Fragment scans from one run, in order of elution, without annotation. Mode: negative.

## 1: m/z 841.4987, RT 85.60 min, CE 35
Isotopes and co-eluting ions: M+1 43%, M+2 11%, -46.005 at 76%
260.083 3
277.239 2
284.148 4
379.190 13
380.222 10
397.234 6
398.312 9
416.025 4
591.590 13
592.402 32
593.085 2
606.436 3
609.252 3
610.266 11
628.832 3
630.229 4
647.055 5
648.183 11
676.196 2
757.844 2
762.630 6
780.442 8
782.470 100
788.446 10
796.204 9
798.466 17
806.522 8
824.635 6

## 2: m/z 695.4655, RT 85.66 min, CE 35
227.010 1
242.903 2
249.269 4
252.942 3
277.171 2
279.311 81
281.309 2
413.236 3
414.294 3
415.248 80
432.305 2
433.326 23
434.294 2
435.072 1
441.473 17
445.275 5
459.541 3
463.443 13
533.488 2
551.576 1
615.588 2
627.477 2
631.097 100
635.319 4
649.389 1
651.101 5
671.978 2
677.136 20

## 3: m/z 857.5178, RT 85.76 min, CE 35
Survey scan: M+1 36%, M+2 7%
241.096 6
260.884 2
279.329 71
297.129 9
314.925 2
413.377 4
415.206 55
433.459 2
577.332 100
579.332 2
595.425 11
653.034 1
695.423 3
751.548 1
777.353 2
788.455 3
811.386 7
813.002 2
837.311 1
839.341 4

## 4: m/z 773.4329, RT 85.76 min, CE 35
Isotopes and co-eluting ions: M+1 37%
277.009 29
343.332 18
355.201 22
368.385 27
390.922 43
483.266 90
506.520 19
523.569 28
537.557 98
571.737 31
574.251 37
599.565 21
605.400 28
627.446 29
633.974 22
676.828 47
677.462 52
686.915 31
693.420 24
705.322 51
707.957 23
719.361 72
723.004 38
727.407 20
728.997 94
737.497 43
753.085 32
755.513 100

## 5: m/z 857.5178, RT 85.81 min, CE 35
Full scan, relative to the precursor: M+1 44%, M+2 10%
241.164 15
279.308 67
297.122 13
315.311 2
331.051 2
366.933 3
405.310 2
414.702 8
415.413 32
443.361 2
501.283 1
547.904 4
577.360 100
578.372 1
579.441 6
595.357 11
695.301 1
811.505 4
813.498 4
814.668 2
839.618 1

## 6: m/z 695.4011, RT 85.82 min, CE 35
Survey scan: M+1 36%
225.199 2
225.898 2
227.096 2
229.148 2
249.252 8
279.338 87
281.199 2
413.278 6
415.189 64
433.149 23
434.448 2
441.470 22
443.239 3
444.244 3
445.416 4
459.419 3
461.246 22
462.331 19
463.337 11
467.512 2
481.014 3
533.206 2
630.944 100
635.094 2
635.716 2
651.366 2
676.512 7
677.341 12

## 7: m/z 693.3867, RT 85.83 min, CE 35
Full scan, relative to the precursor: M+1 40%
207.190 9
225.112 11
249.195 8
253.125 11
264.985 2
279.330 15
281.068 4
299.158 4
413.253 14
414.735 3
415.409 4
431.130 3
433.229 5
437.101 2
443.289 31
457.207 1
461.334 100
462.344 2
485.274 1
531.480 3
532.590 1
547.087 2
607.256 2
647.070 2
649.497 2
656.034 1
675.396 14

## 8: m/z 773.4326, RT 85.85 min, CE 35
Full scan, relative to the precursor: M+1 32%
249.190 36
361.220 17
443.297 21
461.324 13
463.003 36
492.378 18
493.133 22
495.252 22
507.355 30
523.262 33
537.337 100
542.054 25
542.709 32
616.570 15
627.644 16
669.331 20
689.358 17
719.658 22
726.275 21
727.312 69
729.042 73
729.850 17
734.931 15
737.657 61
753.541 36
755.054 57
755.697 81
769.430 15

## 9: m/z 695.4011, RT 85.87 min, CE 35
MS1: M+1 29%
208.093 3
209.156 7
225.120 5
227.057 5
249.275 8
277.243 6
278.291 4
279.292 89
280.190 4
413.268 8
415.238 72
416.410 6
432.172 4
433.154 34
441.256 18
443.251 10
444.371 8
445.302 4
459.371 4
461.311 22
462.313 32
463.250 16
631.014 100
635.616 4
651.177 6
676.394 7
677.292 31
677.913 4

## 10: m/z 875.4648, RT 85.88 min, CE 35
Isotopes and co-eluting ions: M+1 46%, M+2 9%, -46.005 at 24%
296.998 5
334.395 6
443.262 6
507.429 6
516.161 10
527.620 16
542.274 6
545.198 12
550.987 4
591.265 7
681.137 11
728.409 4
745.452 7
791.110 3
799.500 5
802.610 18
805.826 12
815.465 7
817.841 14
829.332 100
831.169 13
831.777 4
855.987 20
857.593 4

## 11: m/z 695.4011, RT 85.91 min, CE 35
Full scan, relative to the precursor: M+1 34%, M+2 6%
209.217 4
225.228 3
261.060 2
277.251 8
278.236 4
279.306 79
404.961 2
413.314 3
414.151 5
415.295 57
416.346 4
429.434 2
431.493 3
433.266 34
441.400 19
443.508 6
444.427 2
445.438 4
459.467 4
461.198 21
462.340 21
463.284 11
622.232 2
630.989 100
651.207 6
676.121 4
677.127 18
677.764 5

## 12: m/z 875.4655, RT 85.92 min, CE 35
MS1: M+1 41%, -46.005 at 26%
373.180 9
483.189 4
509.424 7
545.204 4
547.401 11
551.055 11
595.136 7
611.163 9
612.799 7
657.364 8
747.262 3
790.539 3
810.568 12
811.494 27
829.234 100
848.532 6
855.732 23
856.668 20

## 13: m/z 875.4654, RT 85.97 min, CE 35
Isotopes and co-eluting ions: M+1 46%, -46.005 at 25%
270.203 10
293.139 10
311.370 15
411.406 5
417.288 14
481.084 7
485.430 8
503.302 8
537.230 5
551.327 18
566.675 6
595.366 5
631.279 7
639.128 8
657.325 21
675.315 9
729.398 5
761.587 4
800.866 6
813.302 5
829.095 81
831.372 18
854.963 5
857.678 100

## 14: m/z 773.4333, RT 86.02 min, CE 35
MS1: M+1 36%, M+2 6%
299.318 4
384.259 12
432.226 19
443.423 4
444.147 13
444.983 13
449.310 4
495.144 4
503.163 6
537.525 16
538.492 4
636.231 15
653.687 6
655.831 6
670.388 5
685.778 5
686.401 5
693.847 4
696.317 4
699.803 7
706.365 34
714.115 6
728.398 100
730.212 16
745.351 20
755.133 25
755.985 36

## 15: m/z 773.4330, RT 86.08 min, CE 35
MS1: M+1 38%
292.690 4
343.256 19
391.423 24
395.222 8
443.403 5
459.456 6
471.853 21
483.148 11
538.415 13
543.931 10
590.123 12
642.678 10
643.428 12
649.196 20
669.265 8
678.057 6
696.028 9
703.155 6
711.025 11
714.598 8
715.938 7
720.331 4
728.452 100
736.379 20
747.035 15
754.581 11
755.318 12
756.425 50

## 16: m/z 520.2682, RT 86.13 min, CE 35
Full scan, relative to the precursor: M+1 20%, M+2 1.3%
152.940 6
433.347 100
474.126 2
501.403 8
502.433 3
503.391 3

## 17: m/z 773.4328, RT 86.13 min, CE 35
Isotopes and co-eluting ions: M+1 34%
266.096 21
313.772 14
332.994 11
342.829 6
395.075 56
404.389 7
443.224 35
476.423 9
513.436 5
518.046 11
523.385 6
537.473 5
538.455 5
542.359 5
552.260 21
553.343 6
563.424 11
569.852 18
684.263 10
691.476 5
696.012 19
699.638 6
728.331 100
729.207 7
738.490 57
747.358 15
755.040 27
756.907 7

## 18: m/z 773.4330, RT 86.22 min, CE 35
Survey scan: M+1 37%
281.206 14
283.323 23
291.035 22
303.270 36
443.410 31
445.679 13
491.062 28
498.883 12
523.271 22
537.256 74
559.395 18
597.166 19
615.533 20
647.445 12
655.638 20
668.980 13
677.043 36
683.734 14
684.951 72
686.465 28
705.478 30
708.219 19
727.122 48
728.974 63
737.734 31
739.328 21
744.958 28
755.288 100

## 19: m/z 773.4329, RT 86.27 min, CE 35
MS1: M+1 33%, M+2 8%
277.203 12
282.928 15
423.126 38
428.257 18
506.957 45
507.561 13
511.196 12
519.386 23
537.315 57
591.243 8
591.989 14
595.776 40
618.160 11
658.156 12
669.201 26
677.226 28
697.465 12
705.565 34
709.191 19
710.833 33
713.194 23
726.766 31
727.583 24
729.265 100
741.134 14
753.122 35
754.384 62
755.417 31

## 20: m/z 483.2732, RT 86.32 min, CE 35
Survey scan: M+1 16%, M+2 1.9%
153.005 6
227.120 3
255.246 100
391.235 3
439.352 1

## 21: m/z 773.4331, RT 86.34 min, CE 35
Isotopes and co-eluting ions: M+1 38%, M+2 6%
263.076 34
300.142 18
385.972 23
427.032 14
495.377 17
520.388 21
521.190 15
537.293 100
574.573 14
605.038 16
646.181 27
672.557 19
683.480 18
685.438 25
688.871 20
699.941 29
705.220 62
706.936 16
713.164 24
713.846 21
726.670 74
727.509 26
729.092 14
735.545 23
737.045 29
749.930 21
754.172 52
755.425 88

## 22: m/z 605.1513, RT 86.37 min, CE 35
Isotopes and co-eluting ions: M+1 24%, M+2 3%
225.173 1
268.011 2
269.187 100
311.083 4
443.158 4
455.279 3
473.238 28
545.227 34
563.283 72
564.208 1
587.067 1

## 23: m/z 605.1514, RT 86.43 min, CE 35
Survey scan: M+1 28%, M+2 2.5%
269.133 100
270.145 1
311.046 5
443.241 5
455.339 2
473.237 35
545.304 37
563.274 69
586.216 1

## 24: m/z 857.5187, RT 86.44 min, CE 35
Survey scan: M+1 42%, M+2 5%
241.019 7
259.197 1
277.248 2
296.960 4
413.221 8
415.255 33
433.281 3
527.383 2
541.288 1
570.517 1
577.297 100
579.438 1
595.438 21
677.617 2
695.267 2
770.229 2
772.795 1
781.744 2
793.075 4
811.487 2
839.253 4
840.566 2

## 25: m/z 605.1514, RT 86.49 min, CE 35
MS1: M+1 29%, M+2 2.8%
269.171 100
311.178 5
443.264 5
455.058 1
473.176 32
503.488 1
545.237 29
563.219 60
587.161 3

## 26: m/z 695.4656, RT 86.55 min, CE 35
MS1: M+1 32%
199.013 2
227.257 1
231.040 2
253.283 3
279.290 94
365.363 1
413.162 3
415.274 100
416.286 2
431.418 1
433.180 38
435.319 9
439.219 1
441.405 13
459.482 5
462.515 2
463.380 4
533.321 1
541.280 2
573.309 1
625.467 1
630.990 96
651.381 4
659.600 4
663.013 3
677.316 21
677.985 1

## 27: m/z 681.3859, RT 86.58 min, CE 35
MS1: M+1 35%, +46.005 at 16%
213.138 9
235.079 5
249.140 32
250.204 7
253.066 6
254.038 2
287.203 3
288.124 1
431.207 26
432.352 8
449.209 100
450.329 30
510.333 3
519.272 2
622.445 1
646.617 1
653.342 1
663.059 2
663.686 3
664.433 2

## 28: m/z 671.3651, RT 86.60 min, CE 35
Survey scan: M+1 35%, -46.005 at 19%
249.140 41
253.237 6
265.281 3
279.280 52
280.127 7
375.243 3
391.347 36
409.250 26
410.438 4
415.423 11
416.281 6
435.174 4
466.992 4
469.364 4
474.415 3
485.132 24
539.284 3
541.293 3
555.490 4
571.526 5
587.240 3
595.632 5
597.354 3
599.307 4
607.249 16
615.353 3
624.986 100
627.251 27

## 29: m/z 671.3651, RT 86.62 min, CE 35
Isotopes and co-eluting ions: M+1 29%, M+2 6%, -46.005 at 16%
249.253 25
253.213 5
255.258 26
256.298 5
277.315 3
279.308 23
375.181 5
390.167 3
391.328 14
392.967 4
410.449 3
415.398 3
435.484 4
444.397 5
453.103 2
465.475 5
485.037 32
547.226 3
579.385 3
607.101 15
608.369 3
611.659 4
625.063 100
625.785 4
627.154 7
635.519 3
652.601 4
653.321 3

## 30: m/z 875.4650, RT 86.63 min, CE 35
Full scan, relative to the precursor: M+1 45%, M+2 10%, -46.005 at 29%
379.017 21
545.225 11
551.867 9
597.406 15
599.672 8
646.710 11
651.484 16
676.171 8
705.291 7
732.892 14
779.414 18
797.183 4
798.457 6
807.586 8
810.780 5
813.532 7
829.242 100
831.591 34
854.769 29
858.265 12

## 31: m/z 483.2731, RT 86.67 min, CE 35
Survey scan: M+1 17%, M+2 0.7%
153.041 5
227.058 4
245.092 1
255.219 100
391.205 3

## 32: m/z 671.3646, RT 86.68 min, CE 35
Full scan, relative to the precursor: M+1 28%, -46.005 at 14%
235.135 2
249.218 36
253.113 9
277.305 2
279.231 23
325.297 2
389.111 3
391.289 17
393.282 5
405.321 2
409.427 12
413.288 2
415.457 5
433.169 2
434.160 2
469.366 2
484.448 2
485.174 29
564.393 3
606.989 22
613.627 3
617.930 4
625.157 100
627.164 9
628.510 2
652.693 3
653.386 5
656.128 3

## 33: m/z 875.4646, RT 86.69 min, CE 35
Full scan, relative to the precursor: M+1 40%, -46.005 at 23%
333.051 5
376.341 5
379.369 6
528.658 18
540.447 7
545.306 11
551.017 7
563.250 5
564.641 6
594.582 7
595.392 11
613.061 5
625.189 10
675.242 5
699.466 4
738.898 6
751.388 8
763.466 11
769.466 8
779.081 22
782.552 6
796.871 14
812.927 6
829.301 100
831.235 8
839.144 14
855.120 8
856.279 38

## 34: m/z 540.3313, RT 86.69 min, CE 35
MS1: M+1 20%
480.366 100

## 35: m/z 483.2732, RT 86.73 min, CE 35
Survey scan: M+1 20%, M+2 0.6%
152.940 100
211.116 2
226.987 84
230.105 2
244.980 16
247.211 3
256.268 5
327.344 1
334.910 2
339.174 2
351.226 3
354.338 2
391.315 68
397.983 1
405.325 4
409.290 9
420.422 2
421.428 2
422.412 2
423.230 5
425.252 3
431.323 1
439.339 5
447.373 2
453.426 2
455.484 3
464.361 4
465.399 15

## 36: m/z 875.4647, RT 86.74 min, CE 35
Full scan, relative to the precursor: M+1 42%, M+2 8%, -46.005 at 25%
379.075 3
487.317 4
516.347 15
522.115 8
547.092 3
566.419 6
569.173 3
601.363 3
609.600 7
619.285 4
637.043 11
658.468 6
677.540 10
688.066 4
692.980 4
742.806 7
754.722 7
770.866 8
779.619 5
789.001 10
791.017 13
816.341 3
829.096 100
834.974 5
850.730 8
855.052 10
856.853 10
857.615 10

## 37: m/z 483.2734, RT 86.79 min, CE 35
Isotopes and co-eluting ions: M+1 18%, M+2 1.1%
153.058 4
227.126 4
245.209 1
255.254 100
257.324 1
391.255 3

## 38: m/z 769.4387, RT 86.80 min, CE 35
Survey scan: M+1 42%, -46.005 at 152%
274.129 5
277.168 13
279.182 13
397.321 16
421.481 4
437.404 14
447.545 5
506.428 12
509.382 6
527.429 7
531.139 11
540.295 9
544.422 12
551.247 12
567.287 6
578.516 13
625.038 7
639.452 5
682.250 6
685.475 24
706.849 8
714.176 17
717.697 5
722.769 10
725.070 58
727.269 12
749.371 7
751.429 100

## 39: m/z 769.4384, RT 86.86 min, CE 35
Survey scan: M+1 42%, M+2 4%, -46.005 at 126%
273.232 20
279.255 55
363.115 12
480.652 12
505.354 22
515.255 34
521.428 13
547.254 20
549.209 25
555.256 82
626.978 16
640.427 17
665.804 27
668.544 15
685.447 67
694.130 20
695.608 12
701.466 26
704.436 19
705.045 21
707.575 13
723.239 100
725.382 99
729.065 17
731.544 24
733.331 16
748.902 51
751.639 35

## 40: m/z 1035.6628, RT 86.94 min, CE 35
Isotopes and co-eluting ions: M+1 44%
480.333 38
518.120 61
725.408 20
786.836 25
799.782 100
947.595 28
950.733 70
987.909 25
995.120 30

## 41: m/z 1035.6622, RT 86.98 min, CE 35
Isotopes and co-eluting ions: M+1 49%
687.507 18
704.860 98
735.475 36
857.197 23
868.358 50
900.705 21
905.637 100

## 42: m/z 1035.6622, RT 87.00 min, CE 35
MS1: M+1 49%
709.643 36
714.839 100
858.420 36
920.013 69
992.168 33
1016.878 59

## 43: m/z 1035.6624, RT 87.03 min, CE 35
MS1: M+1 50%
539.877 18
540.502 14
704.915 100
712.461 27
813.787 9
819.379 30
831.245 15
851.238 31
959.766 50
975.779 21
989.087 18
1016.648 47

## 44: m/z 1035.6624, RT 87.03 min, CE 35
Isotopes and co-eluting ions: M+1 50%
468.355 19
685.601 14
705.230 100
892.034 22
898.604 17
976.128 9
1018.292 14

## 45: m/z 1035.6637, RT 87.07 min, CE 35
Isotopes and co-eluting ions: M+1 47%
540.892 77
706.677 64
779.742 31
844.823 41
976.769 86
981.516 50
1013.374 100

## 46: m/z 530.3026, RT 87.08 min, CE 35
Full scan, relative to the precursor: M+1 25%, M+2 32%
281.088 2
330.897 2
480.393 100
512.280 2

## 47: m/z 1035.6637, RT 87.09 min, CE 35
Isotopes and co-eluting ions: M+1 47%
480.471 53
534.562 26
873.221 89
994.796 100

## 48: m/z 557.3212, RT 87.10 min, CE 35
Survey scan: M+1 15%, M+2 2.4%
273.297 2
301.179 2
311.383 1
327.379 2
331.137 3
374.922 2
412.137 3
425.246 6
436.487 2
441.274 5
445.524 1
450.229 4
457.480 2
462.028 2
466.991 2
469.402 2
480.385 100
483.502 10
494.444 1
497.157 4
499.429 2
505.413 6
510.791 4
513.110 24
513.757 4
537.319 2
538.764 10
539.530 7

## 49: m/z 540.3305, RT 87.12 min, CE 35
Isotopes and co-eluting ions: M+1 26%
480.273 100

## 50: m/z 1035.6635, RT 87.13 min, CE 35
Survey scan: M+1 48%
835.320 45
863.736 100
1005.445 75
1009.464 44
1012.138 65
1017.931 88
1019.467 59

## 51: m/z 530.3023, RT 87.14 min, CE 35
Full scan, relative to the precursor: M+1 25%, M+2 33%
280.930 1
381.086 2
409.233 1
424.468 1
425.277 2
443.527 2
467.339 1
480.338 100
486.234 1
494.329 4

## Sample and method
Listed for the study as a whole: Petroselinum crispum, blank sample
MS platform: LTQ-FT (Thermo Fisher Scientific)
Sample: treatment: greenhouse grown, 34S labeled; organism: Petroselinum crispum; cultivar: Paramount; tissue: shoot
Data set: LC-MS analysis of parsley
Accession: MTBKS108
